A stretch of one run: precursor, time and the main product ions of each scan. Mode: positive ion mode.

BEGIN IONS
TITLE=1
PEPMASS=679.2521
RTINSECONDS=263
660.7526 3
647.0311 4
502.9978 3
451.0475 5
366.1385 23
365.1340 100
338.1106 4
337.1043 43
315.2643 4
END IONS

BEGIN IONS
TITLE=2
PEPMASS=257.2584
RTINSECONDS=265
257.2555 65
251.1708 6
244.8756 6
241.2372 19
241.1794 6
240.2300 100
240.1972 10
239.1524 5
235.9902 5
234.9559 6
228.8470 8
219.0486 6
216.1056 8
208.1124 9
200.1302 9
199.0743 6
195.0085 12
194.9124 5
194.1587 7
185.0830 9
183.1768 10
178.9468 6
173.0029 7
172.9466 8
163.0710 6
153.1684 8
147.1133 9
137.1339 8
136.0837 11
135.1176 8
134.0961 10
105.0472 7
93.8937 11
89.0562 7
76.9959 8
END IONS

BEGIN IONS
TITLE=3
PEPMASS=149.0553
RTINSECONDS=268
125.0126 16
122.0222 13
109.0672 11
106.0327 11
105.0330 100
97.0300 14
77.0398 7
END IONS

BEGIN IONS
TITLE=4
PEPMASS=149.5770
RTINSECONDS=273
119.0613 17
107.0353 14
105.0337 100
END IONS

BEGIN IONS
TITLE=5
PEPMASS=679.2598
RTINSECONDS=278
639.9778 3
615.9424 3
585.5759 5
577.0570 3
549.3494 3
531.4341 4
462.2324 3
374.0251 3
368.9893 4
367.1493 7
367.0458 3
366.1458 16
365.1377 100
365.0648 7
365.0305 3
351.9998 3
351.0375 4
338.1063 9
337.1043 67
310.0187 4
285.0044 5
243.0972 5
END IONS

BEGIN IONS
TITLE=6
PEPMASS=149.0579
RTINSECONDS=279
149.0597 100
105.0342 21
95.0495 4
93.0716 2
89.0583 3
END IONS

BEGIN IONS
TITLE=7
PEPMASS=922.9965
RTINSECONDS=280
790.9912 10
789.9908 100
678.9750 17
677.9739 66
675.9622 7
658.9615 5
657.9681 11
566.9570 10
565.9619 43
563.9651 10
545.9576 12
543.9719 9
454.9360 10
453.9518 13
451.9572 9
433.9432 13
431.9546 13
411.9402 7
342.9216 6
341.9323 7
339.9393 10
324.9321 6
321.9300 27
319.9332 15
265.9421 6
256.9658 10
254.9720 5
250.9130 17
249.9212 7
247.9321 33
246.9201 7
245.9372 11
229.9174 6
END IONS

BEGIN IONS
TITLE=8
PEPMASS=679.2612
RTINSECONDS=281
367.1412 6
366.1360 30
365.9096 3
365.1371 100
365.0844 3
338.1072 15
337.2340 4
337.1061 57
243.0972 3
END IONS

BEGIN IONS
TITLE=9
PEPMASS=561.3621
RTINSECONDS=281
561.3633 100
547.3682 4
541.4066 5
527.1342 4
527.0201 6
515.8244 4
514.5314 4
499.1688 5
469.0523 5
461.1891 4
448.1383 4
432.3863 4
421.1901 4
403.3690 4
383.1047 6
365.1294 7
351.2179 4
338.1071 5
337.1071 7
321.2444 5
279.0739 5
256.9747 4
254.0390 4
244.2526 5
236.0187 4
215.0221 4
197.0080 4
192.9011 5
175.1302 9
153.0045 4
149.0596 8
142.9483 4
139.0387 4
136.0063 4
118.0904 6
105.0316 5
END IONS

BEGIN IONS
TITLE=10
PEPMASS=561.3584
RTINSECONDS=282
561.3635 100
559.3170 3
552.0089 3
543.2894 3
541.0472 3
540.5047 3
535.4023 3
516.6106 3
514.0133 3
508.9615 3
491.0452 4
461.1596 5
443.0305 3
435.0627 3
433.0074 3
417.0800 4
409.0760 4
404.1967 3
392.0577 4
374.2191 3
369.1098 3
365.1249 4
361.1380 4
351.1870 3
337.1061 13
334.0985 3
333.1746 3
330.8993 5
320.2202 3
319.2181 4
267.0665 3
238.0602 3
183.1732 4
129.1018 3
127.0372 3
115.0663 3
END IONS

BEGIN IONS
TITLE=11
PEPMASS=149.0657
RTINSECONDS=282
132.0046 5
121.1023 6
112.0739 8
106.0365 6
105.0334 100
END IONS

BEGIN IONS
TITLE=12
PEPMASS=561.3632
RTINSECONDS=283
561.3611 100
555.0460 4
544.5367 4
537.6791 3
520.9742 5
498.0568 5
487.2678 4
477.2722 4
456.1152 4
451.1175 4
435.2047 6
408.9950 4
384.2406 3
383.0654 3
378.8875 5
365.0522 5
347.0149 4
344.8758 4
339.9427 4
338.9539 3
338.2055 3
338.1118 5
337.0964 13
321.0953 5
319.2208 4
298.9807 6
296.8652 3
271.1659 3
263.0228 4
261.1083 5
250.0178 3
233.0737 3
203.0352 3
149.0590 3
143.9990 4
118.0035 3
END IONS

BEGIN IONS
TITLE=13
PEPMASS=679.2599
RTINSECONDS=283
540.8125 3
485.0822 3
428.2419 3
416.1733 3
414.1959 3
398.4425 4
366.1418 23
365.1355 100
364.9633 3
338.1095 11
337.1041 51
320.1459 4
305.9597 3
303.0530 3
282.9654 4
267.0455 4
197.0099 4
END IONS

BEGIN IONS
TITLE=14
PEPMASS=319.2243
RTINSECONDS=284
319.2279 100
317.3382 6
317.2046 13
317.1331 6
303.1463 6
300.1966 6
279.2384 9
273.0395 6
231.1230 7
227.0575 6
223.8479 7
221.0639 9
217.0265 9
209.1474 10
208.9935 5
198.9582 10
182.1179 10
169.0206 5
152.0575 7
149.0559 15
123.1157 7
111.0760 11
105.0387 13
END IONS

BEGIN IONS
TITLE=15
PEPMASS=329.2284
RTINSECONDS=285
329.2320 60
327.2693 16
327.2318 5
327.1852 4
310.1357 6
293.1961 5
288.9660 4
288.9377 4
287.0627 5
284.1618 4
282.1499 5
275.1676 4
274.0193 5
267.1266 4
258.1133 5
223.0532 4
218.0612 4
210.1223 5
207.1780 5
201.0193 6
194.0108 6
192.0046 5
187.1081 5
176.9518 4
174.9903 5
171.0122 6
163.1127 4
149.0592 100
135.1186 4
122.1081 6
105.0315 10
97.0857 4
95.0150 5
85.1015 5
85.0828 5
85.0295 4
END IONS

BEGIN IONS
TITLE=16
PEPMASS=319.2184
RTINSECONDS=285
317.1976 71
303.1516 33
301.1550 25
297.9664 25
291.0973 23
282.0928 33
277.2229 63
275.0980 23
267.8912 40
266.1030 24
264.7226 33
261.0672 24
247.1387 30
209.1526 20
209.0991 25
193.0415 33
190.9627 32
189.1651 20
187.1525 29
175.0179 26
149.0572 54
124.0690 29
109.1033 43
105.0334 100
101.0713 25
97.9888 30
END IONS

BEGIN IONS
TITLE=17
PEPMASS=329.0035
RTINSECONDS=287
327.2732 25
327.1789 7
311.1961 8
309.1801 11
291.0763 10
288.9676 13
282.9274 7
282.1246 10
268.9285 9
252.9950 39
250.9994 46
244.0039 12
233.0657 8
215.0178 9
187.0307 7
179.0053 7
176.9907 8
174.9918 37
174.9603 9
171.0174 8
166.0808 8
149.9831 8
149.0609 100
125.0776 9
125.0590 7
125.0232 7
123.1139 7
121.1055 7
116.9940 35
113.0591 9
113.0234 10
99.0783 8
98.9850 50
98.1077 7
97.0644 7
95.0154 12
END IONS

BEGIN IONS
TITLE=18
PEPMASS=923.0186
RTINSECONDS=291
923.0131 100
790.9913 12
789.9919 68
678.9722 5
677.9714 29
657.9567 3
566.9542 6
565.9647 13
563.9665 3
545.9592 5
454.9368 4
453.9483 8
451.9532 5
433.9389 8
431.9460 8
357.2302 3
342.9132 3
341.9345 9
340.9267 3
339.9403 6
321.9298 13
319.9335 6
256.9627 5
250.9091 7
249.9321 3
248.9165 5
247.9326 18
246.9212 4
245.9369 6
238.9560 3
229.9214 6
185.9505 3
175.9882 3
END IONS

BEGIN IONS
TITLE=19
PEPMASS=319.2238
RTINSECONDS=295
319.2234 100
317.6834 5
317.2514 5
300.1418 4
298.1803 4
286.2398 3
283.2671 3
283.1884 4
281.1388 5
274.1470 8
271.1010 4
270.1680 5
263.1623 7
259.0461 5
252.9174 4
249.1597 4
249.0994 4
242.2882 8
238.9665 4
235.1668 6
225.0475 4
219.1303 5
215.0219 4
168.9887 7
150.0633 6
149.0585 10
136.1202 8
131.0253 8
124.1179 4
111.0595 5
109.1071 6
106.0390 5
END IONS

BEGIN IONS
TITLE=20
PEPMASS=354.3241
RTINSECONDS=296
354.3201 69
350.3162 13
349.3182 51
333.2549 9
332.3080 29
332.2607 11
331.3042 100
329.2036 9
314.1057 9
313.2926 30
313.2647 17
289.1992 9
282.1999 9
267.2364 10
266.1513 12
261.2253 8
251.1943 8
217.0568 8
215.0240 18
203.1393 10
183.0659 9
183.0341 8
182.1954 12
181.0480 11
147.0813 8
141.0893 8
137.0571 9
131.0874 15
118.0336 9
113.0676 11
107.0527 21
96.0146 9
95.0490 10
95.0152 14
85.0989 8
77.0050 16
END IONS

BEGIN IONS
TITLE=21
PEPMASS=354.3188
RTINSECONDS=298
354.3157 53
349.3153 26
333.2856 9
332.2985 22
331.3011 100
331.2301 8
331.0601 8
321.1105 8
314.2919 13
313.2959 12
296.0824 8
282.2023 7
277.1021 12
276.1790 9
273.1416 7
267.2023 8
251.1313 8
248.0791 7
246.1338 7
195.1011 8
179.1326 7
167.1714 9
163.0763 7
147.0815 9
143.0896 9
123.0784 7
113.0125 7
111.0062 8
108.9086 7
101.0711 7
99.0631 14
97.9680 6
97.0997 7
97.0460 7
95.0162 16
89.0413 7
END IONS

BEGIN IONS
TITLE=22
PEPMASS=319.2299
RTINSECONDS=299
313.0959 55
290.8638 47
281.2068 49
277.2158 38
271.1241 42
245.0063 42
239.1794 30
229.9657 53
229.0592 43
223.0533 75
195.0240 34
189.1318 70
171.1082 42
159.1192 47
150.0413 55
149.0596 100
136.0476 43
129.0482 36
105.0350 53
85.1013 51
END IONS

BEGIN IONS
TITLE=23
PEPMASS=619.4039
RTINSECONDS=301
619.4035 100
602.9297 9
463.1244 7
460.6702 9
397.1116 7
365.9789 8
365.1504 7
357.2353 9
352.9996 7
352.0718 8
338.2481 13
338.1136 12
337.2341 7
337.1097 41
336.1396 7
331.2395 8
321.2386 15
321.1367 7
319.2238 7
312.9503 6
305.2084 11
299.2494 7
289.9412 6
285.9519 11
282.2511 6
272.9363 6
269.9342 7
265.0142 9
264.1511 9
261.9475 6
259.1245 7
245.9344 7
237.0862 9
221.0788 8
186.0186 7
101.0621 7
END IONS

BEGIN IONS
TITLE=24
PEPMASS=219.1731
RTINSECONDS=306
219.1761 100
217.1209 10
217.0760 20
217.0343 7
215.0318 26
204.1480 7
203.1464 24
197.0980 11
195.9531 8
195.0487 9
189.0444 6
179.1753 10
174.1276 13
173.1180 9
172.9561 6
166.0298 9
162.0108 7
142.0103 6
133.0986 7
119.0881 7
119.0289 10
113.0581 9
105.0323 45
95.0500 7
END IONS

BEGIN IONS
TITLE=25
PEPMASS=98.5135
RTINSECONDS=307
96.0090 54
88.0261 38
87.0027 100
81.0709 14
END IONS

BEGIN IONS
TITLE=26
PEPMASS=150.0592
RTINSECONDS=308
150.0628 57
133.0638 8
132.9706 9
123.0093 6
121.0289 8
107.0871 10
106.0340 12
105.0336 100
95.0800 9
90.9022 8
89.0580 9
END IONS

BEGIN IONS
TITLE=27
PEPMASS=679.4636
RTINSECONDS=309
679.4619 27
366.1394 28
365.1343 100
365.0645 4
338.1074 14
337.2336 10
337.1046 44
335.2168 3
END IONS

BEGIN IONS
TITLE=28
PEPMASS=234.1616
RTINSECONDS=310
234.1610 100
229.9959 36
221.1534 23
219.9344 39
219.1287 38
215.0218 45
212.1435 43
211.9322 23
209.0999 26
206.9381 33
198.1862 28
188.9662 35
172.9520 26
170.9442 41
145.0972 46
135.1091 39
119.0866 30
105.0305 35
END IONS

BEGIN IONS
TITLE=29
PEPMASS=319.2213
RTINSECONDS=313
319.2230 100
317.2080 5
317.1860 5
315.1020 6
303.1217 5
299.2634 5
285.1535 5
275.1982 4
272.1249 6
272.0418 4
270.0822 4
261.0097 4
247.2014 4
242.2523 5
236.2494 4
233.1783 8
226.9714 7
215.0234 6
203.0842 8
198.1965 5
197.1917 10
160.0079 4
151.0721 5
150.0663 4
149.0589 4
113.0577 7
109.0947 7
105.0362 5
95.0469 5
85.1020 4
83.0519 6
END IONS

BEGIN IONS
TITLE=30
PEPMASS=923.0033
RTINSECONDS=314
790.9880 11
789.9902 100
678.9719 8
677.9774 75
675.9763 6
657.9847 6
655.9793 7
566.9656 7
565.9586 44
563.9659 7
545.9578 15
543.9501 6
454.9505 6
453.9488 11
433.9361 11
431.9463 8
411.9342 7
341.9328 13
339.9369 6
321.9286 18
319.9344 16
317.9310 5
265.9482 6
256.9712 6
254.9693 6
250.9108 12
248.9162 6
247.9334 32
246.9197 8
245.9376 17
237.9669 6
232.9196 7
229.9241 7
END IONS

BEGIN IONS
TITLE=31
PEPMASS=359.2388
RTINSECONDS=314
357.2852 9
357.2537 8
345.2468 7
342.2506 10
338.2322 9
332.9590 9
330.2553 11
328.1580 7
323.2402 7
316.3003 9
313.1389 7
311.1559 7
297.8264 7
289.1843 12
267.2663 17
248.1747 9
244.0896 11
243.1736 7
230.2025 9
214.1314 7
208.2185 11
177.1223 7
173.0180 9
163.0766 100
160.0166 7
158.0310 8
150.1291 7
138.0244 9
135.1221 7
134.1093 7
129.0522 7
118.0033 10
105.0362 18
97.0627 15
95.0165 10
81.0688 10
END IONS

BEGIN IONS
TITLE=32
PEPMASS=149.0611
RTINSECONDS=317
149.0592 100
128.0219 2
126.0486 1
122.0299 1
121.0378 2
118.9190 1
111.0481 2
106.0370 1
105.0342 16
95.0533 1
87.0450 1
78.9972 1
END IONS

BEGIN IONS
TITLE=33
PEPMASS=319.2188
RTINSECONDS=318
317.2017 100
315.1513 67
303.2329 26
297.0167 31
285.2092 36
284.0307 44
274.1356 38
270.1394 43
263.1497 36
263.0666 33
261.2452 26
258.1057 38
249.0976 38
225.2088 30
221.1463 44
215.0242 36
209.0102 51
199.1169 43
177.1095 43
160.9877 26
154.9487 41
151.0700 39
150.0693 30
149.0588 67
143.0925 46
127.0320 30
121.0268 31
120.0310 31
95.0164 38
86.0947 54
81.0689 43
END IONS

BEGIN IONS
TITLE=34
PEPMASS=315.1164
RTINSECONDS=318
150.0613 12
149.0599 100
149.0341 4
105.0333 10
END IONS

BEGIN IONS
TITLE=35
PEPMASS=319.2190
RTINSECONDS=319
317.2162 100
309.1015 43
307.2387 100
288.1871 60
282.2798 57
278.1723 62
276.1576 40
256.0578 40
253.1252 75
233.1193 53
190.9678 68
187.0248 57
161.1288 60
151.0374 62
150.0572 48
123.1167 55
105.0359 65
95.0833 85
END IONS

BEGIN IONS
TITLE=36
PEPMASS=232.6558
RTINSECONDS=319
231.1234 37
231.0941 37
230.9664 28
218.0748 63
215.1539 38
214.9706 58
210.1297 100
206.9406 47
203.0623 70
200.1034 52
194.1213 53
190.9664 40
189.0705 40
189.0460 28
187.1186 38
179.0645 50
175.9780 60
167.1710 42
163.0708 82
153.1052 48
150.0999 42
145.0623 43
144.0639 80
142.0768 48
133.1022 38
95.0863 43
79.0214 42
END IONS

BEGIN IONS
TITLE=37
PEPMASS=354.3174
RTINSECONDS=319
354.3215 95
349.3130 36
333.7291 7
333.2944 9
332.3050 36
331.3061 100
322.7428 8
321.2468 7
315.0689 6
314.2942 17
313.2856 35
312.9402 6
308.2706 6
305.1661 9
303.2795 6
297.2000 7
293.0685 6
285.0237 6
262.1108 8
251.2777 8
221.1579 9
212.1392 6
207.0934 9
201.1000 7
191.1540 9
147.0846 19
135.0821 10
131.0907 20
122.0303 7
117.0743 21
98.9847 6
97.1044 7
95.0154 12
93.0341 6
80.0191 6
75.0257 6
END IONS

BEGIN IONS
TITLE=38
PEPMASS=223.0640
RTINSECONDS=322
223.0671 100
219.1384 14
219.0612 11
218.9524 25
217.0376 13
215.0202 18
214.0854 15
212.1491 12
210.1311 27
206.0986 12
205.1095 14
200.9726 21
193.1090 26
190.9979 14
190.9604 14
188.1097 18
186.9931 11
186.0316 23
181.0379 15
179.1461 10
164.0114 26
149.0970 19
129.9890 12
END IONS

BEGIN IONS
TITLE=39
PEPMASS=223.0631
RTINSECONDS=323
223.0637 100
221.1525 17
221.0941 26
218.9612 22
217.0730 54
212.1465 34
207.1517 26
203.1032 20
199.9980 44
197.1306 66
195.1008 28
193.0749 17
192.0528 26
191.1047 33
190.9651 16
187.1147 19
185.9582 17
181.0260 21
177.1068 25
168.9829 16
165.1249 21
159.9709 47
148.0476 30
143.0037 35
124.0648 32
122.0673 28
121.1055 40
119.0910 33
END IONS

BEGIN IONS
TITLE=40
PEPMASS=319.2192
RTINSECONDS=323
317.2089 66
317.1769 27
317.1291 39
300.1260 29
297.0343 42
283.9772 42
273.1459 68
267.1720 56
265.0494 54
252.1676 27
239.2431 32
228.1945 34
227.0624 41
223.0631 59
215.0205 30
208.9767 42
207.0593 46
191.0943 37
187.9647 37
179.0108 51
173.1335 27
167.0039 27
159.0750 46
151.0635 34
149.0651 47
123.1197 58
115.0759 39
101.0634 42
85.0302 100
END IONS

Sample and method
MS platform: maXis
Study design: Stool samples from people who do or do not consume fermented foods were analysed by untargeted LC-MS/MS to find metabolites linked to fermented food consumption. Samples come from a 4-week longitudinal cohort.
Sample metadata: run type: blank
Data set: Danone fermentation study
